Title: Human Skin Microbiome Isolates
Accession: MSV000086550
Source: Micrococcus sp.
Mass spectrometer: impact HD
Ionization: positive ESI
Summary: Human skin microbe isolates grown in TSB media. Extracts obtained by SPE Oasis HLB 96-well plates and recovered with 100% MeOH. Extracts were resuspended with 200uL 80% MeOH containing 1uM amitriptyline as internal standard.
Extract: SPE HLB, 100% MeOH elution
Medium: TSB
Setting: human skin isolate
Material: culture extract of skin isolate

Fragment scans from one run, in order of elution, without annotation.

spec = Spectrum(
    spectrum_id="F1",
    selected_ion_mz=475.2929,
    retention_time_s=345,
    ms2=[(251.0313, 100), (307.0977, 81), (363.1623, 70), (364.1681, 18), (308.1008, 17), (252.0348, 15), (419.2266, 5), (105.0026, 5), (253.0364, 4), (269.0417, 3), (174.9902, 3), (325.1105, 2), (195.0639, 2), (381.1758, 2)]
)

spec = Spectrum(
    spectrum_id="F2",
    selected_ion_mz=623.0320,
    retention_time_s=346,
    ms2=[(540.0037, 100), (623.0314, 75), (477.9856, 40), (558.0143, 33), (475.9898, 24), (393.9631, 23), (455.9816, 21), (413.9701, 16), (415.9663, 14), (331.9434, 14), (351.9494, 10), (541.0070, 10), (289.9309, 9), (457.9783, 6), (269.9226, 6), (353.9449, 5), (291.9259, 5), (373.9552, 5), (395.9576, 5), (125.9633, 5), (287.9347, 5), (329.9477, 5), (352.9371, 4), (290.9141, 4), (311.9355, 4), (333.9391, 4), (309.9388, 4), (349.9536, 4)]
)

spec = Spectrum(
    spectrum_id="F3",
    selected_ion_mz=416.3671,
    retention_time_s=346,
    ms2=[(132.0746, 100), (311.2823, 100), (312.2869, 39), (416.3681, 20), (114.0620, 17), (133.0780, 12), (150.0897, 9), (88.0421, 5), (251.0327, 4), (313.2892, 4), (95.0543, 3), (84.0465, 3), (211.1227, 3), (283.2492, 3), (246.9690, 3)]
)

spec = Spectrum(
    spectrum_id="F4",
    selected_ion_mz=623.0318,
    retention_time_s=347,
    ms2=[(540.0037, 100), (623.0319, 77), (477.9850, 35), (558.0153, 35), (475.9896, 25), (393.9633, 25), (455.9822, 19), (413.9701, 16), (415.9656, 15), (331.9431, 12), (541.0061, 9), (351.9507, 8), (289.9304, 8), (457.9785, 8), (353.9464, 5), (395.9593, 5), (290.9140, 5), (269.9221, 5), (333.9398, 5), (287.9336, 5), (125.9638, 5), (291.9257, 5), (373.9577, 5), (329.9468, 4), (391.9670, 4), (311.9359, 4), (274.9173, 4), (352.9362, 3), (349.9535, 3)]
)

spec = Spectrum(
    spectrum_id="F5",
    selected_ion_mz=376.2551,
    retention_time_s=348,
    ms2=[(145.0751, 100), (119.0569, 98), (159.0926, 33), (117.0402, 24), (204.1559, 19), (133.0727, 16), (187.1283, 13), (86.0267, 12), (131.0580, 10), (146.0790, 8), (130.9746, 6), (120.0638, 6), (190.1025, 6), (145.0415, 5), (173.0771, 5), (148.9870, 4), (358.1884, 4), (245.0486, 4), (147.0880, 3), (343.1576, 3)]
)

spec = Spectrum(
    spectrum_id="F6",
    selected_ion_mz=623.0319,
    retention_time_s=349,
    ms2=[(540.0037, 100), (623.0319, 76), (477.9850, 40), (558.0147, 33), (393.9632, 26), (475.9894, 25), (455.9825, 22), (413.9699, 18), (415.9656, 15), (331.9427, 15), (351.9505, 9), (541.0058, 9), (289.9297, 8), (457.9783, 7), (395.9576, 6), (291.9261, 5), (269.9219, 5), (329.9484, 5), (290.9137, 5), (353.9455, 5), (373.9548, 4), (125.9638, 4), (333.9388, 4), (391.9680, 4), (311.9351, 4), (287.9336, 4), (274.9175, 3), (349.9551, 3), (267.9266, 3), (292.9103, 3), (352.9360, 3), (411.9724, 3)]
)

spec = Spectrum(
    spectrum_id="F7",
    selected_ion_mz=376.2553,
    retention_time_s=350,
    ms2=[(145.0748, 100), (119.0572, 99), (159.0931, 51), (117.0414, 42), (146.0796, 17), (187.1279, 15), (376.2544, 12), (133.0763, 11), (204.1535, 11), (202.1026, 11), (120.0604, 9), (131.0589, 8), (358.1871, 8), (245.0428, 7), (173.1059, 6), (86.0268, 6), (145.0417, 6), (374.2904, 5), (343.1623, 5), (230.1392, 5)]
)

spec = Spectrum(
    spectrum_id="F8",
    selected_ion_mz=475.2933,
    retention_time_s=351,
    ms2=[(251.0309, 100), (307.0972, 73), (363.1623, 52), (252.0349, 15), (308.1000, 15), (364.1670, 13), (147.0914, 3), (419.2313, 2), (269.0440, 2), (309.1053, 2)]
)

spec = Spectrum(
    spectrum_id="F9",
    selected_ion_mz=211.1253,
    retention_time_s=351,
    ms2=[(98.0287, 100), (154.0494, 61), (211.1255, 58), (138.1019, 39), (70.0299, 38), (86.0631, 32), (153.0404, 19), (183.1272, 16), (155.1298, 16), (114.0620, 15), (194.0986, 9), (150.0428, 6), (126.0986, 6), (72.0084, 6), (167.1297, 6), (166.0999, 5)]
)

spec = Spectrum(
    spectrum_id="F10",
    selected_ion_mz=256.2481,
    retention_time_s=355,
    ms2=[(256.2477, 100), (102.0603, 11), (88.0423, 10), (130.0962, 5), (97.0699, 3), (100.0445, 3), (85.0660, 3), (158.1298, 3), (116.0765, 2), (130.9737, 2)]
)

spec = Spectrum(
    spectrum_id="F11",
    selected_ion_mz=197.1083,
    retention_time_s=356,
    ms2=[(154.0488, 100), (98.0282, 55), (70.0295, 47), (124.0846, 46), (197.1082, 26), (153.0409, 24), (169.1108, 21), (72.0438, 13), (100.0454, 10), (141.1120, 8), (91.0241, 6), (135.0646, 6), (180.0865, 6), (125.0859, 5)]
)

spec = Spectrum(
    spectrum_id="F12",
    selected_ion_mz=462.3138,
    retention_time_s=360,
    ms2=[(462.3131, 100), (350.1826, 14), (299.0479, 9), (225.0261, 7), (171.1134, 7), (147.0510, 5), (220.0428, 4), (459.3520, 4)]
)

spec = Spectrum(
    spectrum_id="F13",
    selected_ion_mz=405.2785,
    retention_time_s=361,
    ms2=[(301.1036, 100), (299.2450, 69), (285.2283, 61), (84.0471, 58), (284.0761, 25), (109.0713, 20), (129.0752, 20), (313.2611, 17), (271.2157, 16), (95.0540, 15), (286.2332, 13), (266.0677, 12), (300.2505, 12), (403.3064, 10), (203.1190, 8), (186.0911, 8), (111.0858, 8), (101.0766, 7), (211.1852, 7), (98.9534, 6), (83.0520, 6), (103.0099, 6), (221.1327, 6), (111.0617, 5), (71.0524, 5), (204.1010, 5), (211.1240, 5), (272.2203, 5), (302.1028, 5), (283.0896, 5), (314.2688, 5), (357.1269, 4)]
)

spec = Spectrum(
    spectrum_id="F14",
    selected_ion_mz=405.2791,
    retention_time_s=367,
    ms2=[(301.1035, 100), (84.0468, 95), (299.2458, 86), (285.2300, 74), (271.2134, 30), (313.2620, 29), (266.0606, 27), (129.0742, 25), (300.2482, 23), (101.0760, 21), (284.0764, 21), (109.0711, 19), (123.0885, 17), (186.0914, 15), (81.0366, 15), (130.0586, 14), (283.0896, 13), (95.0534, 13), (137.1052, 12), (203.1174, 12), (103.0073, 12), (111.0604, 11), (204.1056, 11), (211.1873, 11), (357.1345, 11), (85.0682, 10), (375.1449, 10), (85.0509, 9), (272.2117, 8), (286.2339, 8), (148.0532, 7), (97.0673, 6), (314.2625, 6), (110.0733, 6), (146.8906, 6), (403.3195, 6)]
)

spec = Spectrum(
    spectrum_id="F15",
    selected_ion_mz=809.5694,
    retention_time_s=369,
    ms2=[(509.4521, 100), (510.4562, 54), (301.1048, 22), (511.4621, 12), (809.5708, 10), (211.1901, 5), (109.0722, 5), (111.0873, 4), (284.0801, 3), (283.0886, 3), (302.1071, 3)]
)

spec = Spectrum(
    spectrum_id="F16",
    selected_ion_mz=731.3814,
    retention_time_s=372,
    ms2=[(731.3839, 100), (714.3812, 8), (520.2963, 7), (675.3196, 4), (715.3917, 3), (676.3192, 3), (211.0622, 2), (521.3080, 2), (195.0637, 2), (519.2617, 2), (716.3885, 1), (194.9822, 1), (567.2513, 1), (522.3026, 1), (184.0488, 1), (644.0223, 1), (658.3247, 1), (481.2316, 1), (86.0624, 1), (537.2982, 1), (464.2354, 1), (269.1379, 1), (145.0769, 1), (299.0984, 1), (511.1880, 1), (505.2702, 1), (538.2899, 1)]
)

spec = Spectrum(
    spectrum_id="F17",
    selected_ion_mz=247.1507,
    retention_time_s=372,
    ms2=[(124.0591, 100), (148.0611, 32), (154.0491, 29), (120.0520, 23), (98.0290, 12), (165.0902, 11), (70.0292, 8), (153.0386, 7), (125.0606, 6), (172.0888, 5), (107.0292, 5), (217.1120, 4), (108.0283, 4)]
)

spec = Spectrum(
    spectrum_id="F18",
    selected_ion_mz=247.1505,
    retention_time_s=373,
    ms2=[(124.0590, 100), (120.0524, 45), (148.0620, 30), (154.0490, 15), (98.0297, 9), (165.0887, 9), (107.0307, 8), (103.0227, 8), (83.0274, 5), (153.0426, 4)]
)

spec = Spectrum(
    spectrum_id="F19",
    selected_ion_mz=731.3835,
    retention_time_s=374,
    ms2=[(731.3823, 100), (644.0134, 7), (520.3026, 6), (714.3816, 6), (194.9823, 5), (675.3143, 5), (184.0531, 4), (676.3132, 3), (521.3013, 3), (211.0575, 3), (729.4730, 2), (715.3948, 2), (561.4804, 2), (250.1604, 2)]
)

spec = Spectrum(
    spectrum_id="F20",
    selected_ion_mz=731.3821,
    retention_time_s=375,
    ms2=[(731.3818, 100), (714.3822, 9), (644.0120, 6), (675.3126, 5), (520.2970, 4), (715.3824, 3), (115.0079, 3), (211.0591, 2), (184.0530, 2), (519.2461, 2), (521.3074, 2), (658.3276, 1)]
)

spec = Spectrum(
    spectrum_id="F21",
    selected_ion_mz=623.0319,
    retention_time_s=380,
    ms2=[(540.0037, 100), (623.0311, 76), (477.9850, 37), (558.0151, 30), (475.9889, 25), (393.9635, 24), (455.9818, 20), (413.9703, 16), (415.9666, 13), (331.9427, 13), (351.9502, 9), (541.0057, 8), (457.9798, 7), (289.9303, 7), (291.9262, 5), (290.9131, 5), (395.9589, 5), (287.9343, 4), (329.9466, 4), (333.9381, 4), (373.9551, 4), (353.9473, 4), (125.9642, 4), (269.9229, 4), (478.9823, 4), (309.9390, 4), (411.9747, 3)]
)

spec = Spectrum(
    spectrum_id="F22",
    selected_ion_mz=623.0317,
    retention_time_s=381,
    ms2=[(540.0035, 100), (623.0316, 83), (477.9850, 38), (558.0145, 37), (475.9890, 26), (393.9633, 26), (455.9825, 24), (413.9699, 16), (415.9659, 15), (331.9439, 14), (541.0070, 10), (351.9501, 9), (289.9303, 8), (457.9778, 7), (269.9229, 6), (290.9142, 6), (287.9342, 6), (291.9254, 5), (395.9577, 5), (353.9449, 5), (274.9182, 4), (329.9486, 4), (373.9552, 4), (309.9403, 4), (125.9641, 4), (333.9385, 4), (311.9371, 4), (478.9814, 4)]
)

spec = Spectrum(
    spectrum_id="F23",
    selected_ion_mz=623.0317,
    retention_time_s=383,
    ms2=[(540.0043, 100), (623.0320, 74), (477.9850, 38), (558.0159, 33), (393.9631, 26), (475.9893, 23), (455.9823, 21), (413.9703, 17), (331.9438, 14), (415.9660, 14), (541.0060, 10), (351.9499, 9), (457.9788, 9), (289.9304, 6), (291.9250, 5), (353.9467, 5), (290.9145, 5), (478.9842, 5), (287.9353, 5), (329.9485, 5), (373.9566, 5), (395.9596, 4), (269.9227, 4), (352.9347, 4), (309.9398, 4), (333.9383, 4), (311.9344, 4), (125.9642, 4), (391.9665, 3)]
)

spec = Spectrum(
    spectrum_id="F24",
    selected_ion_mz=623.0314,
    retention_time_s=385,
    ms2=[(540.0037, 100), (623.0321, 75), (477.9855, 39), (558.0150, 33), (393.9626, 26), (475.9889, 25), (455.9823, 22), (413.9697, 16), (415.9658, 15), (331.9430, 13), (351.9502, 10), (541.0072, 9), (289.9311, 8), (457.9786, 6), (125.9635, 6), (269.9218, 5), (353.9449, 5), (291.9259, 5), (395.9587, 5), (333.9390, 5), (287.9348, 5), (373.9563, 5), (290.9143, 4), (329.9473, 4), (391.9675, 4), (311.9353, 4), (478.9840, 4), (309.9391, 4), (274.9171, 3)]
)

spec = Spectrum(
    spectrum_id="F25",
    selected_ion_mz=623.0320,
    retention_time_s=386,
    ms2=[(540.0039, 100), (623.0314, 76), (477.9852, 40), (558.0152, 32), (475.9885, 25), (393.9633, 25), (455.9825, 21), (413.9708, 16), (415.9667, 14), (331.9436, 13), (351.9508, 10), (541.0059, 10), (289.9303, 7), (457.9788, 7), (269.9232, 5), (353.9453, 5), (329.9471, 5), (287.9344, 5), (290.9152, 5), (395.9598, 4), (125.9640, 4), (373.9560, 4), (333.9381, 4), (478.9822, 4), (291.9263, 4), (311.9364, 4), (391.9671, 4), (274.9174, 4), (411.9741, 3), (309.9402, 3), (352.9370, 3), (245.9210, 3)]
)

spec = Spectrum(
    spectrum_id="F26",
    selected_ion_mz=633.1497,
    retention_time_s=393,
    ms2=[(633.1492, 100), (357.0590, 22), (355.0596, 17), (301.0476, 12), (356.0601, 11), (361.0180, 9), (223.0461, 8), (299.0477, 8), (286.9960, 7), (300.0473, 7), (284.9969, 7), (224.0433, 6), (225.0410, 6), (358.0569, 4), (286.0002, 4), (226.0249, 4), (167.0316, 4), (266.9795, 3), (283.0370, 3), (282.0367, 3), (268.9801, 3), (431.0811, 3), (227.0250, 3), (73.0118, 3), (373.0889, 3), (371.0897, 3), (297.0656, 3), (302.0495, 2), (359.0190, 2), (372.0915, 2), (343.0088, 2), (375.0770, 2), (305.0068, 2), (303.0065, 2), (149.0197, 2), (589.3000, 2)]
)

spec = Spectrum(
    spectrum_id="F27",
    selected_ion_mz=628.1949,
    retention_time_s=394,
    ms2=[(355.0602, 100), (299.0492, 62), (223.0454, 55), (284.9966, 55), (356.0611, 45), (225.0264, 35), (359.0195, 32), (357.0576, 27), (371.0925, 19), (281.0371, 18), (285.9982, 18), (300.0515, 16), (625.0325, 13), (167.0323, 13), (224.0472, 12), (73.0127, 12), (341.0056, 11), (266.9839, 11), (303.0073, 11), (301.0470, 10), (373.0711, 10), (429.0839, 10), (372.0894, 9), (286.9938, 9), (226.0261, 8), (360.0221, 7), (358.0598, 7), (297.0705, 7), (283.2509, 6), (268.9651, 6), (430.0872, 6), (207.0142, 6), (361.0186, 5), (91.0246, 5), (149.0198, 5), (227.0240, 5)]
)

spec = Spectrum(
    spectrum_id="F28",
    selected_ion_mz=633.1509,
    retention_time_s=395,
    ms2=[(633.1494, 100), (357.0571, 28), (356.0599, 19), (299.0496, 16), (284.9956, 13), (223.0464, 12), (355.0607, 12), (301.0449, 9), (358.0582, 9), (361.0204, 8), (225.0386, 8), (373.0893, 6), (286.9930, 5), (224.0453, 5), (431.0787, 5), (285.9914, 5), (359.0623, 4), (149.0189, 4), (287.9960, 4), (360.0208, 4), (359.0175, 4), (302.0424, 4), (73.0121, 3), (283.0307, 3), (300.0472, 3), (207.0130, 3), (227.0226, 3), (267.9871, 3), (268.9793, 2), (343.0060, 2), (167.0339, 2), (226.0459, 2), (510.4578, 2), (266.9825, 2), (341.0016, 2), (630.4114, 2)]
)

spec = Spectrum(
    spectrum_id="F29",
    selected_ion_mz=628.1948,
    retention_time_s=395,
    ms2=[(355.0605, 100), (299.0492, 53), (223.0451, 52), (284.9961, 48), (225.0245, 38), (356.0609, 33), (357.0580, 27), (359.0189, 22), (371.0920, 18), (625.0330, 17), (167.0334, 14), (281.0363, 14), (266.9831, 12), (300.0504, 11), (301.0442, 11), (285.9984, 10), (429.0829, 10), (360.0211, 10), (224.0461, 8), (226.0275, 7), (73.0113, 7), (286.9920, 7), (361.0184, 6), (149.0202, 6), (283.2489, 6), (372.0926, 6), (303.0073, 5), (91.0271, 5), (255.2193, 5), (207.0158, 5), (341.0157, 4), (282.0395, 4), (373.0771, 4), (304.0107, 4), (227.0229, 4), (625.2838, 4)]
)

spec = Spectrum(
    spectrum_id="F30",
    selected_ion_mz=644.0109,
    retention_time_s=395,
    ms2=[(283.2490, 100), (255.2168, 37), (311.2846, 33), (284.2510, 26), (640.5899, 18), (641.5908, 11), (312.2871, 8), (644.0081, 5), (285.2566, 4), (256.2136, 4), (136.0349, 3)]
)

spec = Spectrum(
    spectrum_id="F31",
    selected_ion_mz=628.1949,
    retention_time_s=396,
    ms2=[(355.0590, 100), (223.0466, 66), (299.0489, 63), (284.9961, 54), (359.0197, 40), (356.0620, 37), (357.0578, 36), (225.0268, 28), (625.0347, 27), (301.0480, 24), (300.0498, 18), (224.0460, 17), (281.0370, 17), (371.0926, 16), (360.0183, 16), (283.2496, 15), (167.0331, 14), (285.9987, 13), (149.0213, 12), (266.9857, 11), (73.0113, 11), (286.9950, 9), (341.0053, 8), (625.2841, 8), (207.0126, 8), (269.2336, 7), (226.0256, 7), (429.0760, 7), (303.0057, 7), (361.0156, 7), (624.0375, 6), (373.0759, 6), (227.0230, 6), (91.0267, 6), (297.0716, 6), (372.0923, 6)]
)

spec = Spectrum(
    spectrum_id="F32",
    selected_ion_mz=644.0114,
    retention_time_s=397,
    ms2=[(283.2490, 100), (311.2828, 36), (255.2172, 33), (284.2517, 32), (642.4263, 21), (641.5852, 17), (312.2851, 15), (640.5846, 12), (285.2531, 7), (256.2220, 6), (105.0030, 6), (641.4235, 3)]
)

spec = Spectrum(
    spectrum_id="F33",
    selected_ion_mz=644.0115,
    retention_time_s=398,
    ms2=[(283.2510, 100), (255.2165, 44), (311.2832, 39), (284.2529, 38), (642.4250, 25), (640.5873, 23), (256.2220, 13), (641.5903, 11), (312.2843, 8), (194.9877, 5), (341.2981, 4), (641.2778, 4)]
)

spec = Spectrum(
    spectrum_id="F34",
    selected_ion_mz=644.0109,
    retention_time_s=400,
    ms2=[(283.2491, 100), (311.2811, 40), (284.2533, 29), (255.2167, 22), (641.5884, 21), (640.5912, 15), (312.2908, 10), (256.2183, 9), (642.4183, 9), (644.0134, 8), (453.3904, 4), (285.2606, 3)]
)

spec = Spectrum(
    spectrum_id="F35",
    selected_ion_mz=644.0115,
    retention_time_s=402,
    ms2=[(283.2490, 100), (255.2147, 33), (311.2832, 31), (284.2532, 25), (312.2877, 15), (640.5866, 13), (642.4149, 11), (641.5957, 10), (285.2556, 7), (256.2168, 7), (644.0059, 6), (194.9807, 4), (257.2205, 4)]
)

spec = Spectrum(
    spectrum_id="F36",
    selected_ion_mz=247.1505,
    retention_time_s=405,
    ms2=[(124.0592, 100), (148.0611, 25), (120.0525, 18), (154.0483, 13), (165.0888, 9), (83.0266, 7), (107.0297, 7), (125.0628, 6), (189.0925, 4), (98.0299, 3), (172.0873, 3), (121.0581, 3), (137.0480, 2), (70.0276, 2), (155.0526, 2), (217.1141, 2)]
)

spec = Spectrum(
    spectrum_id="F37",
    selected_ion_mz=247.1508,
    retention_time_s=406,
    ms2=[(124.0588, 100), (148.0627, 22), (120.0529, 14), (107.0295, 10), (125.0606, 8), (154.0498, 8), (165.0894, 7), (98.0287, 6), (189.0911, 4), (83.0268, 3), (153.0410, 3)]
)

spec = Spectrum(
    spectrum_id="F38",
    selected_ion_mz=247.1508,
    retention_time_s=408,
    ms2=[(124.0592, 100), (148.0612, 29), (120.0539, 17), (154.0487, 13), (165.0895, 13), (107.0300, 10), (125.0618, 7), (172.0901, 5), (103.0250, 4), (83.0256, 3), (153.0424, 3), (98.0289, 3), (149.0625, 3)]
)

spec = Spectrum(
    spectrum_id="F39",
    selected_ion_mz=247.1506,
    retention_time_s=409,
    ms2=[(124.0586, 100), (148.0612, 21), (107.0299, 16), (120.0508, 12), (154.0499, 9), (125.0624, 9), (165.0885, 8), (83.0253, 5), (189.0894, 4), (98.0271, 4), (121.0589, 3), (103.0255, 2), (150.0434, 2), (130.0373, 2), (149.0647, 2), (172.0888, 2)]
)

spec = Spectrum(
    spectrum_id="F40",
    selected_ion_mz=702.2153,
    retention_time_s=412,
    ms2=[(355.0600, 100), (299.0493, 76), (223.0459, 53), (359.0175, 47), (284.9962, 46), (356.0609, 37), (429.0826, 25), (225.0249, 25), (360.0225, 25), (371.0939, 23), (357.0578, 23), (194.9826, 22), (300.0515, 22), (281.0383, 19), (341.0065, 19), (167.0313, 15), (430.0851, 14), (361.0156, 14), (297.0685, 12), (301.0432, 12), (372.0883, 12), (285.9959, 12), (373.0722, 10), (224.0470, 10), (509.4570, 9), (312.2886, 9), (369.2537, 9), (283.0326, 8), (303.0111, 8), (282.0380, 7), (342.0086, 7), (431.0841, 7), (311.2819, 7), (266.9850, 7), (145.0269, 6), (286.9959, 6)]
)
